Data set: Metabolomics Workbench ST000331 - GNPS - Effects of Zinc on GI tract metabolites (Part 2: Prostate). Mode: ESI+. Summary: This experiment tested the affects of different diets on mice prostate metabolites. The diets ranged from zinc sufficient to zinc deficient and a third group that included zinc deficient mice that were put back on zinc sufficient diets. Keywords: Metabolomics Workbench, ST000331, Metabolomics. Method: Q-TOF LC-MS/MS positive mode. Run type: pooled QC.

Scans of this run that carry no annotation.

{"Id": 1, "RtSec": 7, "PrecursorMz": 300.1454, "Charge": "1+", "x": [43.0603,50.0167,84.9587,93.0541,93.0892,106.0665,118.9945,149.1106,176.2198,193.1198,300.1446], "relInt": [24,6,9,44,6,100,6,5,5,6,34]}

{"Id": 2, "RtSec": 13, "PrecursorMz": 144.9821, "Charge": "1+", "x": [58.9999,62.9293,62.9511,62.9872,63.0218,64.9270,82.0634,103.9521], "relInt": [7,100,14,4,7,17,6,11]}

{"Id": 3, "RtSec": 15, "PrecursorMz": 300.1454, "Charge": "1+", "x": [47.0044,52.9301,89.0567,103.0688,106.0650,106.1133,108.9761,131.1278,131.1738,133.8718,137.0071,138.9707,146.9575,147.0416,158.8689,228.8287,243.1783,288.2714], "relInt": [14,5,30,5,100,7,15,7,5,6,6,6,5,5,5,5,5,6]}

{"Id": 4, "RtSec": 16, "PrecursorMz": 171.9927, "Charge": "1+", "x": [49.9926,62.9273,62.9489,66.0885,121.0988,135.1171], "relInt": [10,100,18,6,7,6]}

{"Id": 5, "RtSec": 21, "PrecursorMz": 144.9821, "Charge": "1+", "x": [48.0578,62.9301,62.9557,63.0469,97.0930,121.0986,127.8854,142.0552], "relInt": [5,100,19,6,5,5,5,5]}

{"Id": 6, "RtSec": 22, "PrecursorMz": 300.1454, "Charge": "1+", "x": [70.0548,73.0821,88.1192,90.9640,93.0603,106.0636,106.0920,150.1432,180.0278,181.0452,190.0028,247.8587,268.1679,291.7047,292.7849,300.1451], "relInt": [11,12,12,33,42,100,31,10,20,15,10,15,10,12,12,24]}

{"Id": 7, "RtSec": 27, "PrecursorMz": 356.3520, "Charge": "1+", "x": [40.0655,55.0565,67.0438,69.0691,88.0713,98.0986,99.0110,105.9006,121.0684,191.9720,208.1452,267.1675,292.0093,301.3689,352.8598], "relInt": [14,17,18,24,29,14,16,11,100,22,11,11,13,16,13]}

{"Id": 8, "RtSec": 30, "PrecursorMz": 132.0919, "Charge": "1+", "x": [41.0404,62.9277,62.9513,83.0494,90.9730,109.0560,122.0805], "relInt": [26,100,17,10,9,9,9]}

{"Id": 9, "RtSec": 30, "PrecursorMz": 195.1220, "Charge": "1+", "x": [42.0391,45.0341,54.0322,64.9271,82.0662,82.1037,92.9330,118.8463,180.0956], "relInt": [14,100,8,33,12,16,14,7,6]}

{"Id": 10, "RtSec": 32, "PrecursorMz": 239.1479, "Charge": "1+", "x": [45.0357,55.0292,62.9422,62.9739,98.0586,187.2419,224.1020,225.1016,229.1445], "relInt": [100,37,14,7,7,7,28,8,8]}

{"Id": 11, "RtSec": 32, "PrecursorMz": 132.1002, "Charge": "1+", "x": [41.0396,41.0474,44.0490,56.0723,62.9324,86.1036,112.8923], "relInt": [10,8,100,6,16,13,6]}

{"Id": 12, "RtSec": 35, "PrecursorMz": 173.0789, "x": [52.8928,55.9671,84.9987,169.8918], "relInt": [37,100,40,47]}

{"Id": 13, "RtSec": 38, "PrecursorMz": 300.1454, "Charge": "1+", "x": [45.0305,68.9964,78.0303,80.0470,90.9617,93.0682,93.0901,106.0641,106.1220,108.9805,109.0158,109.1339,118.9971,166.0574,208.0754,222.9168,248.8912,270.1043], "relInt": [18,7,11,13,10,11,6,100,8,47,6,6,18,7,14,18,7,11]}

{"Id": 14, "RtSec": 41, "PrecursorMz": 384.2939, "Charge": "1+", "x": [59.0503,59.0750,98.9712,105.0680,148.0816,152.0464,257.9992,263.3272,266.1170,275.0724,319.8220,353.0435,364.7777,369.9280,370.6509], "relInt": [100,15,9,17,8,9,9,7,7,11,11,7,8,7,7]}

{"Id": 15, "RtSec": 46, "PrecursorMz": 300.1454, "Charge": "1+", "x": [45.0464,45.9044,93.0551,106.0629,106.1151,106.8478,114.8487,141.9185,190.9863,210.2389,217.9828,287.1926], "relInt": [15,12,100,87,15,12,10,9,11,10,11,14]}

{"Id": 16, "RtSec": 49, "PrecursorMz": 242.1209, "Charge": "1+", "x": [51.0212,93.0590,106.0634,188.1865,217.9715,227.1059], "relInt": [4,31,100,6,4,12]}

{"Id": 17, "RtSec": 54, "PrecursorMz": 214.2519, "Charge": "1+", "x": [43.0557,79.0531,81.0002,93.0667,106.0661,106.0948,185.9705,210.1239], "relInt": [70,30,15,19,100,19,16,22]}

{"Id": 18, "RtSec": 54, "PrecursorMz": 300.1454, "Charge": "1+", "x": [77.9282,93.0557,104.0868,106.0631,106.0948,137.0222,164.1308,188.9366,207.0773,236.0843,238.0312,240.9265,251.0070,265.1804,282.1308,284.0058,286.0326], "relInt": [7,10,9,100,15,13,10,19,7,35,8,8,8,17,10,7,10]}

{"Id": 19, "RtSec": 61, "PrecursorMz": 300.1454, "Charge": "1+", "x": [80.0470,89.0599,93.0504,93.0682,106.0599,106.0782,108.0748,108.9762,150.1365,175.1933,180.1110,189.2202,208.0526,244.0397,244.9471,261.9634,270.9648,291.0957], "relInt": [11,19,18,12,100,36,16,57,10,12,10,13,17,10,10,16,11,11]}

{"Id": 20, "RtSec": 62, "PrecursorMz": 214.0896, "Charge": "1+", "x": [78.9848,102.0300,102.0620,106.0657,106.1424,109.9316,116.8446,129.1555,201.1033], "relInt": [100,23,10,52,7,8,6,6,7]}

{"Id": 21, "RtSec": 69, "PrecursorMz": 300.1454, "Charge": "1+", "x": [43.9186,45.0346,93.0568,93.0809,93.1063,106.0649,106.1303,134.9898,163.1151,180.0261,183.0834,184.8677,206.1029,248.0173,253.9369,287.9790,297.7997,300.1481], "relInt": [3,16,22,10,4,100,5,12,5,6,4,3,4,4,4,5,3,17]}

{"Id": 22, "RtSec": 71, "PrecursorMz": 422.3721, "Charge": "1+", "x": [51.9725,88.0546,121.0666,140.1020,154.9467,180.1836,181.8723,182.1907,207.0773,271.0337,297.2413,297.2812,322.2800,325.1759,350.1043,367.7732,397.6616,413.3348], "relInt": [11,11,22,71,22,22,11,13,24,11,42,100,13,12,19,12,12,12]}

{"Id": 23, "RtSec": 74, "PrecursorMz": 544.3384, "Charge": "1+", "x": [44.9173,64.0461,83.8907,86.0975,86.9964,146.9857,160.0797,184.0719,184.1909,310.3194,398.7621,399.9445,411.0504,430.2391,487.3506,503.3694,506.0271], "relInt": [4,5,5,18,4,4,7,100,12,4,4,5,6,4,11,5,5]}

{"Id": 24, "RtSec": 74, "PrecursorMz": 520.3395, "x": [59.0485,60.0847,84.0373,86.0955,104.1078,112.0147,161.0928,177.1157,181.0992,184.0751,184.1757,184.2201,210.1034,289.8537,352.6980,381.8989,420.4066,444.3771], "relInt": [5,11,3,17,8,2,3,5,3,100,11,6,5,2,3,6,2,2]}

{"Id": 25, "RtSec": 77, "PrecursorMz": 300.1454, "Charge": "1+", "x": [45.0020,63.9207,73.9688,93.0660,102.9296,106.0652,106.0951,106.1176,106.9388,121.0089,176.9547,270.7846,291.8423,292.1956,300.1469], "relInt": [7,7,6,11,9,100,20,8,7,17,19,7,6,9,33]}

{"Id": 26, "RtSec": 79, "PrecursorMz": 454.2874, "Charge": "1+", "x": [72.9602,82.9474,117.9273,126.8610,173.8334,176.0629,182.0994,182.1413,212.9960,213.1551,278.0738,307.7343,395.9659,398.2271,398.2771,402.8789,425.0010,454.2851], "relInt": [8,35,11,8,8,8,23,11,8,14,11,8,9,39,21,9,10,100]}

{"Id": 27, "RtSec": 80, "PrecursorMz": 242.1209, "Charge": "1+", "x": [62.9893,63.0270,78.9825,93.0566,106.0655,124.0177,174.8690,194.8478,200.2409,238.2238], "relInt": [27,9,20,29,100,11,7,7,7,8]}

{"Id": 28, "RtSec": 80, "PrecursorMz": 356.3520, "x": [57.9232,70.9859,74.0003,104.9326,166.1388,186.0177,234.2831,304.1277,320.1511,344.6856,353.3456,356.3520], "relInt": [8,7,11,7,10,8,8,7,7,8,9,100]}

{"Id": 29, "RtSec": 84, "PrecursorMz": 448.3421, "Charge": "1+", "x": [45.0406,63.8846,67.0507,82.0709,85.0279,85.0631,107.0796,154.1467,160.9892,162.9054,163.1107,198.8129,257.7872,273.7796,291.0092,374.0929,386.3090,395.2717], "relInt": [6,6,38,12,100,17,20,7,12,6,8,10,7,5,6,6,11,8]}

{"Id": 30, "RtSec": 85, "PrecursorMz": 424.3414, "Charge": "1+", "x": [60.8993,85.0253,85.0530,175.1577,185.9157,192.1079,192.9036,196.9944,244.7955,253.1595,340.1013,413.1945,421.9039], "relInt": [6,100,14,7,7,9,8,9,9,7,12,7,7]}

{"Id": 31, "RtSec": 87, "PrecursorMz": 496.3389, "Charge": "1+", "x": [44.0486,60.0818,61.0564,65.0416,69.0644,138.1795,175.9328,184.0712,184.1112,185.0723,190.7929,195.0675,195.1082,238.9837,247.2189,278.9654,324.2685,366.1929], "relInt": [21,20,8,26,14,8,20,100,21,17,7,8,7,7,10,8,7,9]}

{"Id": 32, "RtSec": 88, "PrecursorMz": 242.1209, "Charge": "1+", "x": [79.0579,80.0528,80.0708,83.9111,93.0597,106.0643,106.1246,139.9816,145.0008,145.1807,149.0194,176.7999,184.0801,199.2261], "relInt": [23,16,9,17,54,100,11,10,7,11,7,7,13,8]}

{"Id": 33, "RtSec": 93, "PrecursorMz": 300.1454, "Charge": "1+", "x": [45.0367,55.0491,55.0698,91.0606,92.9807,93.0101,94.9152,106.0654,108.9715,126.9777,132.0312,144.8346,154.1893,156.0052,173.8525,180.0814,200.1107,226.0075], "relInt": [17,39,19,9,26,14,11,100,7,10,17,8,8,7,8,19,7,7]}

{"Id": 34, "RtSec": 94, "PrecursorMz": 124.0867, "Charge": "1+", "x": [42.0329,42.0625,46.3144,48.2056,48.2392,49.2720,56.3384,61.4021,86.8350,87.7101,96.0589,122.4986], "relInt": [100,9,13,13,9,7,16,7,8,7,8,8]}

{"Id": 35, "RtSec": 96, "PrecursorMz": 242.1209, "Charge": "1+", "x": [74.0999,106.0642,138.9358,144.9316,150.0585,182.8492,218.1494], "relInt": [12,100,10,11,16,10,10]}

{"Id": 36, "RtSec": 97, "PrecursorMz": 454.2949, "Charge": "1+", "x": [44.0517,57.0764,62.0622,106.0299,106.9190,113.1365,155.0094,155.0531,168.8262,205.9465,237.9495,241.9889,269.1805,270.0320,311.1095,313.2834,326.0540,393.2114], "relInt": [47,21,23,8,8,19,36,8,8,9,8,8,8,25,8,100,7,25]}

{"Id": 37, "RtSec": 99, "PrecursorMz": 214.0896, "x": [78.0292,91.0420,93.0607,106.0710,106.1067,115.1068,123.8319,128.0605,180.8516,214.0895], "relInt": [28,28,100,36,14,11,14,15,10,24]}

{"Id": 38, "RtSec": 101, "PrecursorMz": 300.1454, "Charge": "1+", "x": [45.0382,78.0356,79.0530,88.9568,90.9703,106.0644,106.1358,139.9749,168.9868,173.0357,194.2070,212.2636,214.0359,223.2699,246.1647,282.7057,300.1422], "relInt": [18,14,29,6,7,100,6,16,5,6,6,5,22,5,5,6,58]}

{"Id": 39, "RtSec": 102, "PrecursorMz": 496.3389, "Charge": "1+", "x": [51.9734,81.9857,86.0976,104.1106,184.0719,184.1842,186.1351,198.9491,214.0317,232.9959,299.7266,345.9341,368.0396,370.1805,410.4198,467.9695,478.3396,482.8463], "relInt": [3,3,28,58,100,5,3,3,3,4,5,3,3,3,3,3,4,4]}

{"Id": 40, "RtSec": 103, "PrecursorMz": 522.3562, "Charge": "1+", "x": [60.0873,86.0947,104.1046,166.0692,176.8128,184.0728,184.1716,184.2030,239.9914,273.2487,277.2796,282.7843,321.0460,330.1012,344.7589,389.2348,490.0349,522.3502], "relInt": [15,28,42,5,3,100,4,4,3,4,3,3,4,3,3,4,4,5]}

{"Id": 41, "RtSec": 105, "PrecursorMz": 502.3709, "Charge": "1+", "x": [69.0681,70.9036,89.0602,110.0177,121.0613,133.0950,174.1935,196.9461,199.1286,216.9716,245.8914,255.0351,260.0699,343.3430,381.3378,424.7876,458.6884,476.9496], "relInt": [51,26,100,26,70,53,24,26,26,26,22,21,20,30,20,25,24,57]}

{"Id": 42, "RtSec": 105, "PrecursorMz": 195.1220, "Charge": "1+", "x": [44.0364,45.0298,50.9390,61.9299,82.9824,123.1611,127.1006,167.0729,174.8192], "relInt": [85,100,67,83,77,91,81,90,78]}

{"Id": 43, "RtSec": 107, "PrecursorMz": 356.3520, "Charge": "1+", "x": [42.0378,42.0692,55.0552,69.0711,69.0876,88.0778,91.9621,131.1759,133.1008,238.1058,262.9748,271.7737,275.7989,277.9112,335.6906,338.3288,338.3590,356.3480], "relInt": [63,16,19,18,10,23,11,9,44,10,9,16,11,11,9,10,11,100]}

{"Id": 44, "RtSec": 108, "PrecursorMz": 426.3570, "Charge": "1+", "x": [44.0170,57.0336,60.0770,81.0715,82.0636,85.0265,85.0897,93.0768,138.8622,151.0567,151.0894,153.1212,153.1753,165.0889,201.1100,213.8763,221.8402,426.3572], "relInt": [3,17,10,7,3,100,4,6,3,6,3,14,4,4,3,4,4,34]}

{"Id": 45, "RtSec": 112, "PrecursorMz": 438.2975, "x": [44.0505,94.0059,95.0786,137.1822,143.9996,162.9150,266.2760,267.2718,284.2944,288.1128,299.1198,324.8345,333.9762,345.2831,347.1964,357.2762,366.2789,400.3124], "relInt": [100,11,11,16,9,30,50,25,21,10,10,10,10,12,9,9,10,21]}

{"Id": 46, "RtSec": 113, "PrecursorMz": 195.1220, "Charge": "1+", "x": [45.0322,45.0548,84.1005,88.9373,88.9717,93.0566,93.1095,127.8824,152.1208,168.8374,174.8463], "relInt": [100,17,11,21,11,18,9,10,9,10,9]}

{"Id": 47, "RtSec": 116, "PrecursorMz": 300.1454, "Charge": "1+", "x": [45.0327,60.9887,90.9620,92.0464,93.0557,106.0601,106.0983,107.0680,108.9779,118.9966,135.1366,150.0263,150.0788,163.0876,218.7947,236.0864,283.1378,300.1460], "relInt": [6,5,12,23,22,100,13,14,9,10,6,7,5,6,6,9,16,24]}

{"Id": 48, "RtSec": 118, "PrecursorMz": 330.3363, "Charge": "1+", "x": [42.0330,102.0467,125.9109,155.0196,168.0284,173.0660,182.9065,183.1534,194.8963,209.0078,225.1446,241.7296,246.2609,257.7222,268.9230,302.7765,330.3380], "relInt": [18,13,8,9,9,9,24,10,10,9,10,9,9,10,8,12,100]}

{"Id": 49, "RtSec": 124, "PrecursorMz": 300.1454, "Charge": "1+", "x": [55.0530,55.0845,83.8951,92.0445,93.0555,106.0636,155.0465,157.8053,161.9833,174.0658,190.1773,233.0329,244.2458,245.0814,248.8548,300.1409], "relInt": [35,9,7,7,28,100,7,6,9,30,8,7,8,7,8,98]}

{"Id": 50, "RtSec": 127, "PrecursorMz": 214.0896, "x": [49.9642,77.0381,77.0538,92.0488,92.0784,93.0555,103.1036,106.0728,107.0020,145.9254,146.0053,148.1165], "relInt": [9,23,12,100,23,22,8,15,11,7,10,12]}

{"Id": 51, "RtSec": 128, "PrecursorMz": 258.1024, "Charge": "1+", "x": [62.9878,66.0605,71.9160,93.0539,106.0662,186.0507], "relInt": [12,6,6,27,100,25]}

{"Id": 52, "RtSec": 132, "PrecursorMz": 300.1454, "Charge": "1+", "x": [45.0320,77.0322,89.0730,93.0572,106.0679,125.8508,137.0010,180.0330,192.8723,193.0383,229.0402,231.2097,254.7147,266.9342,266.9891,278.7739], "relInt": [11,11,9,100,70,12,14,8,8,33,8,8,15,12,8,9]}

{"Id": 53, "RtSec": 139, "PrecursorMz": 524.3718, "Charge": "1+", "x": [45.0329,60.0825,71.0727,71.0996,86.0959,97.1076,104.1065,124.9999,125.0307,184.0713,184.1969,184.8315,190.8094,288.1255,311.2884,506.3511,507.3731,524.3646], "relInt": [3,4,3,2,14,4,100,6,3,89,2,2,2,2,3,3,6,11]}

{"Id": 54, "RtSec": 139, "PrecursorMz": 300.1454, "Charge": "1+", "x": [41.0374,43.0516,71.0342,93.0685,97.9845,98.9480,106.0656,106.1127,141.0767,163.7963,163.9765,265.0127,266.0046,278.7739,282.1500,282.1980,282.2486,298.0248], "relInt": [19,16,4,8,4,4,100,9,4,4,5,4,6,4,9,8,4,4]}

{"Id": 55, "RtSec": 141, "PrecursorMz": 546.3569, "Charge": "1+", "x": [86.1043,104.1062,110.8806,128.0873,131.1013,163.8251,331.7979,386.8999,406.7848,487.2792,487.3386,487.4084,488.2927,504.4404,507.5070,511.7933,513.7052,529.7024], "relInt": [24,100,9,31,11,14,13,23,9,61,31,10,33,10,12,9,14,16]}

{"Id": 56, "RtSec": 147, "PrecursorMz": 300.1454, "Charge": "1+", "x": [59.0298,93.0565,93.0867,95.0831,105.8943,106.0652,108.9754,166.9251,176.0082,180.1333,220.8388,237.0106], "relInt": [10,11,5,29,4,100,5,4,5,4,4,4]}

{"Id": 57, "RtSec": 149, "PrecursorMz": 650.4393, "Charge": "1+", "x": [177.8897,184.0726,214.9313,250.8071,345.3147,367.1805,387.3963,424.5071,434.3235,449.7819,450.0865,484.6552,497.9454,502.5577,541.3438,618.3173,622.8802,650.4334], "relInt": [7,100,7,8,8,12,9,9,8,10,8,9,8,9,7,8,7,34]}

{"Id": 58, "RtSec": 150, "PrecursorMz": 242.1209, "x": [66.0584,89.9839,106.0625,106.0933,108.0878,168.0437,208.1119,215.1399,225.1258,227.1053], "relInt": [8,5,100,25,19,21,5,7,15,7]}

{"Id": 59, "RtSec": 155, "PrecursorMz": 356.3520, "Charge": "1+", "x": [43.0664,45.0341,69.0756,78.9713,106.0942,149.0464,156.1931,171.0916,181.9544,232.8726,245.1251,245.1803,249.2448,256.2859,259.9497,332.1101,356.3514], "relInt": [18,18,42,11,49,10,11,14,11,11,62,10,10,12,10,10,100]}

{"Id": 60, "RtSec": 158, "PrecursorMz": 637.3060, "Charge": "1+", "x": [83.0451,97.0593,147.1103,151.0106,227.0459,239.0569,242.9850,295.1106,337.0255,337.0809,393.0865,469.1100,525.1769,581.2429,581.4610,581.5580,582.2416,637.3062], "relInt": [4,3,4,2,5,3,5,6,14,2,14,9,43,100,3,3,7,47]}

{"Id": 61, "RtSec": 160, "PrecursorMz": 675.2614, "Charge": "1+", "x": [54.0257,58.8896,224.7840,316.6961,351.9217,359.3274,359.7123,402.1839,427.4904,498.0738,519.6735,559.8994,572.0663,600.6201,617.4645,641.6296,667.7868,675.2668], "relInt": [25,37,23,28,23,23,25,23,22,23,23,23,25,25,31,22,29,100]}

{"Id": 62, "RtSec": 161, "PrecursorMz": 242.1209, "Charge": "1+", "x": [48.9554,61.8940,67.0393,93.0698,96.9391,96.9748,102.1331,105.9296,106.0636,182.0591,182.0899,207.9050,211.9163], "relInt": [9,16,17,15,51,11,15,11,100,32,10,10,12]}

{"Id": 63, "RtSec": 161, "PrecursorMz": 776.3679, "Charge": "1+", "x": [105.9967,106.0240,140.0675,181.1247,185.7759,258.7748,260.0979,273.1439,314.9901,334.0089,550.6725,551.5625,562.5893,585.3542,587.7382,667.3753,681.7268,729.1995], "relInt": [15,14,100,17,29,10,11,10,11,11,13,14,10,16,11,17,10,10]}

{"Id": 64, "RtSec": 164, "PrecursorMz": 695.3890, "x": [45.0558,59.0609,206.8788,327.3549,336.8072,372.7507,410.3271,451.2937,455.1955,466.3514,518.9936,528.9200,589.7729,595.3107,618.8328,635.8520,648.3260,695.3969], "relInt": [5,29,6,5,5,5,7,13,5,5,10,5,8,5,7,5,5,100]}

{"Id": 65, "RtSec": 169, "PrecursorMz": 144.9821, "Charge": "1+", "x": [62.9286,62.9766,68.0468,71.0393,113.1001,129.0316,132.0231], "relInt": [100,9,57,9,9,9,9]}

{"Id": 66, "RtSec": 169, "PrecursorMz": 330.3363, "x": [51.9266,57.0736,73.0452,73.1020,89.9243,98.0763,155.9350,251.7452,297.0858], "relInt": [36,51,100,12,12,8,11,11,8]}

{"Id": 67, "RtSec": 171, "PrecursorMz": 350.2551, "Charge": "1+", "x": [45.0351,56.9268,59.0329,75.0252,83.0445,87.0684,91.0768,92.9115,115.0940,136.8926,164.9120,213.2670,223.7849,257.2243,324.9897,338.3482], "relInt": [100,9,55,28,12,24,8,10,15,16,9,8,10,12,10,11]}

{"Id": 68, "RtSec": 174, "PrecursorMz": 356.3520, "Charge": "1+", "x": [55.0537,58.9822,85.0036,120.9028,129.1360,131.1279,158.0724,168.1588,215.0624,248.3129,264.8347,278.1381,295.8580,297.7602,319.9971,336.1111,356.3486], "relInt": [97,17,22,19,38,19,19,24,18,25,24,18,21,19,19,19,100]}

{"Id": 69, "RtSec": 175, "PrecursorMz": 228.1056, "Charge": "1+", "x": [61.0447,65.0465,93.0612,106.0633,106.0948,128.0218,147.0787,169.1583,183.1142,192.1070,228.1075], "relInt": [9,8,13,100,12,8,40,8,8,8,12]}

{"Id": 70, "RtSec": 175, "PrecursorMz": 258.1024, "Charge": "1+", "x": [78.0351,93.0579,98.0577,106.0661,128.1259,133.0079,164.1455,238.8979,240.0927], "relInt": [7,10,10,100,17,11,5,5,15]}

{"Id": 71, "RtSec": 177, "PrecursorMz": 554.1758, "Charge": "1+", "x": [73.0450,73.0583,101.0445,149.0410,207.0355,213.2576,223.0662,239.0076,267.0027,272.7428,278.0250,281.0502,331.4017,355.0684,355.1945,371.1088,372.0890,534.5277], "relInt": [86,46,19,17,24,14,94,31,32,15,18,32,41,100,14,24,21,24]}

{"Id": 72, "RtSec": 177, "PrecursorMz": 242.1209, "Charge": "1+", "x": [41.1204,50.4157,55.8572,56.7388,69.8292,83.2631,83.3293,85.4328,106.0669,106.1633,128.7184,131.4436,161.4755,162.4208,187.2971,208.3690,227.6944], "relInt": [15,5,4,5,4,11,4,5,100,4,4,4,4,4,5,4,4]}

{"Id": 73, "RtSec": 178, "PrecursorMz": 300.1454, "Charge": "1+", "x": [65.0401,80.0529,85.9651,93.0600,106.0641,106.1046,133.0861,152.0461,155.9131,215.1091,218.9040,259.2094,264.1061,286.2759,300.1445], "relInt": [27,14,17,100,90,17,46,40,13,15,11,16,11,21,38]}

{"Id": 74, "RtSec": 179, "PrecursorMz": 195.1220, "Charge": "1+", "x": [55.0154,59.9444,65.9346,114.0786,116.9689,178.0817], "relInt": [100,16,7,8,16,9]}
